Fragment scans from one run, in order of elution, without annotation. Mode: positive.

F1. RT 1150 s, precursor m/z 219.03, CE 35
73.89 5%; 89.87 7%; 118.02 6%; 129.87 4%; 132.88 5%; 158.85 7%; 163.06 4%; 172.98 46%; 174.86 9%; 175.94 4%; 182.98 5%; 184.04 6%; 191.01 70%; 200.92 100%; 202.03 10%; 203.14 9%; 207.16 3%

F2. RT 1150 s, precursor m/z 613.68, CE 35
177.04 46%; 250.11 11%; 306.04 100%; 307.49 27%; 355.12 84%; 356.17 46%; 364.87 24%; 388.96 21%; 420.59 15%; 433.08 19%; 439.64 78%; 452.32 24%; 455.16 16%; 483.72 18%; 551.06 66%; 569.85 21%; 577.13 18%; 577.78 18%; 578.39 17%; 594.21 19%; 595.03 72%; 595.80 64%; 597.42 33%

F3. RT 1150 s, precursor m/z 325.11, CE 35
212.04 4%; 268.12 100%; 269.22 25%; 288.98 4%

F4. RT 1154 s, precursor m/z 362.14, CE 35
138.06 3%; 164.90 20%; 182.03 100%; 199.91 6%; 216.12 5%; 255.64 4%; 263.85 8%; 277.36 4%; 281.19 21%; 282.00 5%; 295.11 5%; 300.01 14%; 308.23 3%; 316.09 4%; 317.98 15%; 320.95 8%; 335.43 3%; 344.06 15%

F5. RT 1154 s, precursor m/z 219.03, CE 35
73.79 8%; 89.92 10%; 123.00 7%; 132.91 4%; 140.88 7%; 144.95 3%; 146.89 4%; 156.86 4%; 158.95 7%; 160.99 5%; 172.99 55%; 175.12 4%; 176.95 4%; 183.11 5%; 184.00 8%; 186.93 3%; 189.98 10%; 191.00 83%; 198.39 3%; 200.94 100%; 202.05 15%; 203.06 3%

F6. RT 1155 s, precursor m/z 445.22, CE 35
138.11 5%; 145.88 4%; 187.19 4%; 270.98 10%; 271.98 15%; 289.97 69%; 307.96 100%; 399.03 5%; 427.34 8%

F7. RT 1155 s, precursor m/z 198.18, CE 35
66.86 6%; 68.78 18%; 78.86 10%; 80.92 19%; 82.86 42%; 85.92 6%; 92.94 13%; 94.89 18%; 96.91 41%; 99.99 9%; 106.92 27%; 108.94 8%; 110.05 4%; 110.89 17%; 113.97 13%; 121.01 24%; 124.93 7%; 127.97 15%; 135.08 6%; 138.98 5%; 151.90 8%; 155.99 8%; 156.88 4%; 161.99 17%; 163.05 20%; 170.05 8%; 179.90 100%; 181.05 6%

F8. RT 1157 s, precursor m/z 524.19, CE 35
165.02 26%; 182.02 100%; 343.36 3%; 395.16 5%; 420.03 4%; 425.91 6%; 479.11 9%; 506.11 8%

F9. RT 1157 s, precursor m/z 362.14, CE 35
133.47 3%; 135.93 3%; 165.07 5%; 182.04 100%; 199.99 4%; 237.97 3%; 247.92 4%; 272.13 3%; 281.23 4%; 281.99 6%; 299.76 3%; 316.12 11%; 317.92 12%; 338.63 4%; 344.03 11%; 351.12 4%; 352.76 12%

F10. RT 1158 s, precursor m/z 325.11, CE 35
212.10 4%; 268.10 100%; 269.21 21%

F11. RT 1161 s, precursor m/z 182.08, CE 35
135.93 24%; 164.94 100%

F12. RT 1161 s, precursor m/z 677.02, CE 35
477.90 42%; 495.12 41%; 496.84 19%; 505.56 86%; 542.84 29%; 545.06 17%; 578.53 42%; 586.87 13%; 615.26 38%; 631.14 100%; 658.20 30%; 659.20 32%

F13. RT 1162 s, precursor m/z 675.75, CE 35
216.85 100%; 373.41 60%; 437.06 40%; 495.09 89%; 612.81 29%; 656.93 29%

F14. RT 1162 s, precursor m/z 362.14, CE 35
135.91 6%; 165.00 3%; 175.02 3%; 182.01 100%; 201.26 5%; 203.32 6%; 204.32 3%; 212.13 5%; 215.12 3%; 238.06 3%; 247.86 5%; 263.98 6%; 272.16 4%; 281.85 4%; 299.90 4%; 300.71 5%; 302.08 4%; 316.10 8%; 318.11 11%; 344.03 25%; 345.05 5%; 356.91 4%

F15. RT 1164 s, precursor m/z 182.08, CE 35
135.92 24%; 164.91 100%

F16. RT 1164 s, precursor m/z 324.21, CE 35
268.13 100%

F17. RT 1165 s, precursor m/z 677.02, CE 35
386.11 47%; 484.81 34%; 495.32 53%; 496.09 69%; 515.19 62%; 521.00 19%; 527.48 28%; 579.07 72%; 633.87 25%; 656.43 43%; 658.87 100%

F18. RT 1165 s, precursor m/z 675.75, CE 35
502.11 29%; 509.08 27%; 513.24 32%; 527.25 76%; 587.81 74%; 611.63 83%; 657.23 100%

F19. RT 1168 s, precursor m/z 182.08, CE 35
135.93 24%; 164.91 100%

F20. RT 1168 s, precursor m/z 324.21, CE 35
212.07 4%; 268.09 100%

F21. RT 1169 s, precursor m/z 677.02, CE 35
398.92 50%; 449.06 55%; 514.99 45%; 534.62 31%; 542.95 25%; 578.70 56%; 597.97 37%; 612.79 27%; 632.32 100%; 659.01 62%

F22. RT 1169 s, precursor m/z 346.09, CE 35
116.14 10%; 151.86 10%; 175.04 22%; 183.91 47%; 210.09 16%; 223.36 14%; 229.03 12%; 230.92 16%; 243.36 9%; 244.15 20%; 250.14 18%; 264.67 24%; 271.41 13%; 273.27 10%; 281.19 70%; 283.38 10%; 286.20 15%; 302.64 10%; 309.88 9%; 311.15 14%; 314.19 18%; 318.31 11%; 327.65 13%; 328.32 100%; 330.76 28%; 333.79 29%; 336.73 9%; 340.13 27%

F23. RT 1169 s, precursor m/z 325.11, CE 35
211.98 4%; 268.12 100%; 269.11 21%; 289.05 3%

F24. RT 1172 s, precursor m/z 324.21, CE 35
212.07 3%; 268.13 100%

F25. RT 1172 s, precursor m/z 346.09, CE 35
115.91 15%; 121.14 14%; 142.81 8%; 158.34 7%; 166.15 8%; 175.23 6%; 181.94 11%; 182.91 7%; 184.01 26%; 208.30 6%; 225.80 7%; 232.18 11%; 271.58 10%; 274.00 10%; 281.12 17%; 281.94 6%; 285.93 55%; 299.82 50%; 302.05 26%; 303.41 7%; 309.95 7%; 314.22 11%; 321.86 8%; 322.47 9%; 328.14 36%; 334.44 37%; 336.99 12%; 339.74 100%

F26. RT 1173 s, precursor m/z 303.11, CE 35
151.92 100%; 285.00 3%

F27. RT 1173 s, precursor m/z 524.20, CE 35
164.84 28%; 182.03 100%; 361.68 8%; 426.12 8%; 478.68 8%; 506.09 6%

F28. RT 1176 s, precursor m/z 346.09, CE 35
131.01 7%; 144.77 10%; 148.86 14%; 151.95 8%; 165.96 6%; 174.96 15%; 183.84 46%; 204.10 11%; 211.07 13%; 227.28 6%; 240.36 7%; 258.87 11%; 276.32 13%; 281.08 15%; 282.23 8%; 284.11 10%; 286.07 16%; 287.44 9%; 290.02 7%; 300.00 52%; 302.25 13%; 310.08 8%; 327.27 23%; 328.22 100%; 329.37 23%; 332.37 20%; 333.67 13%; 334.32 16%

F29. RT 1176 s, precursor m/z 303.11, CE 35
151.90 100%; 285.13 4%

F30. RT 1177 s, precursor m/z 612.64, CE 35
188.14 16%; 237.35 46%; 354.92 26%; 376.11 61%; 415.89 68%; 431.14 47%; 432.12 66%; 438.07 26%; 462.23 21%; 483.36 26%; 484.33 51%; 503.57 20%; 514.08 71%; 521.75 87%; 525.49 71%; 550.14 58%; 577.41 100%; 595.43 23%; 596.12 56%; 600.70 97%

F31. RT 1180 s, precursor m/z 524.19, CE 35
164.97 15%; 182.00 100%; 506.18 7%

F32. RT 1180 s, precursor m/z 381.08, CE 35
134.98 12%; 165.56 11%; 200.81 62%; 215.29 11%; 218.99 61%; 234.82 15%; 252.13 14%; 257.32 12%; 261.02 26%; 266.58 13%; 273.34 13%; 274.76 11%; 278.16 11%; 279.01 18%; 282.45 14%; 290.37 46%; 291.07 48%; 308.11 73%; 316.24 16%; 320.90 24%; 323.13 11%; 335.20 86%; 345.01 32%; 351.03 17%; 360.99 20%; 363.07 100%; 364.32 12%; 372.35 26%

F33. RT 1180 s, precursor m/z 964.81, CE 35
530.45 28%; 804.12 44%; 812.44 23%; 831.02 100%; 878.55 53%; 934.29 34%

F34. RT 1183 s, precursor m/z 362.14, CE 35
136.10 6%; 165.01 8%; 181.95 100%; 214.95 6%; 281.20 3%; 296.86 3%; 316.25 7%; 318.28 3%; 327.15 3%; 344.10 7%; 355.67 6%

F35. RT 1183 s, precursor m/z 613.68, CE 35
306.47 25%; 355.14 44%; 415.38 11%; 437.29 9%; 462.20 16%; 469.07 21%; 479.96 16%; 480.64 28%; 484.23 61%; 505.05 30%; 515.00 100%; 523.32 50%; 538.05 19%; 553.49 18%; 568.01 15%; 583.79 56%

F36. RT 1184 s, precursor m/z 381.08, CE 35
124.00 7%; 159.03 7%; 201.08 76%; 219.10 41%; 227.52 8%; 250.94 11%; 260.83 15%; 269.23 17%; 273.12 9%; 274.80 9%; 286.84 8%; 290.18 17%; 291.04 68%; 292.64 5%; 308.36 27%; 319.16 26%; 320.97 38%; 326.35 6%; 327.04 6%; 335.24 49%; 336.43 15%; 345.32 18%; 349.16 16%; 350.97 12%; 353.17 11%; 363.04 100%; 363.86 6%; 371.50 6%

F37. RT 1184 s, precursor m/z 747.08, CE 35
504.03 89%; 506.89 47%; 565.76 42%; 648.75 100%; 656.48 26%; 709.83 34%

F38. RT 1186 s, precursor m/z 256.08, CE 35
123.88 100%

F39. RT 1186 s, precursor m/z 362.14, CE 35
135.98 4%; 164.93 13%; 182.00 100%; 214.84 7%; 315.22 3%; 326.20 3%; 344.09 14%; 345.03 5%

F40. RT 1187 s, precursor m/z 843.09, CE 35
365.34 62%; 650.67 77%; 744.77 100%; 806.84 42%

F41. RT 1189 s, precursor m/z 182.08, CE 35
135.90 25%; 164.91 100%

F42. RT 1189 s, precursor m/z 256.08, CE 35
123.88 100%

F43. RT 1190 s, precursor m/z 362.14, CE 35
148.08 5%; 164.91 9%; 182.02 100%; 215.04 5%; 239.14 4%; 281.42 5%; 315.77 5%; 316.43 7%; 317.26 6%; 335.55 3%; 344.00 6%; 344.85 6%; 353.05 6%

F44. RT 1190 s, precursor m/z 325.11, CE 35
212.05 3%; 268.10 100%; 269.15 25%; 288.82 5%

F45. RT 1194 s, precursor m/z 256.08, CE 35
123.85 100%

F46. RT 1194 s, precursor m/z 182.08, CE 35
135.93 24%; 164.90 100%

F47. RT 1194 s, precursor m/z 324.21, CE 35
212.07 4%; 268.10 100%

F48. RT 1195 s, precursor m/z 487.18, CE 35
243.93 100%

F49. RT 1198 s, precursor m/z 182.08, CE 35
135.94 24%; 164.92 100%

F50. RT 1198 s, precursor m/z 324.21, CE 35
212.01 4%; 268.12 100%

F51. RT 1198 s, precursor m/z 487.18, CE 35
244.03 100%; 352.80 3%; 389.02 3%

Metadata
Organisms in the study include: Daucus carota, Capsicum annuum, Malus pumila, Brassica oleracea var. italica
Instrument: LTQ-FT (Thermo Fisher Scientific)
Sample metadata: organism: Solanum melongena; tissue: fruit; isolate: KDRI2022_SE62_KP006
Title: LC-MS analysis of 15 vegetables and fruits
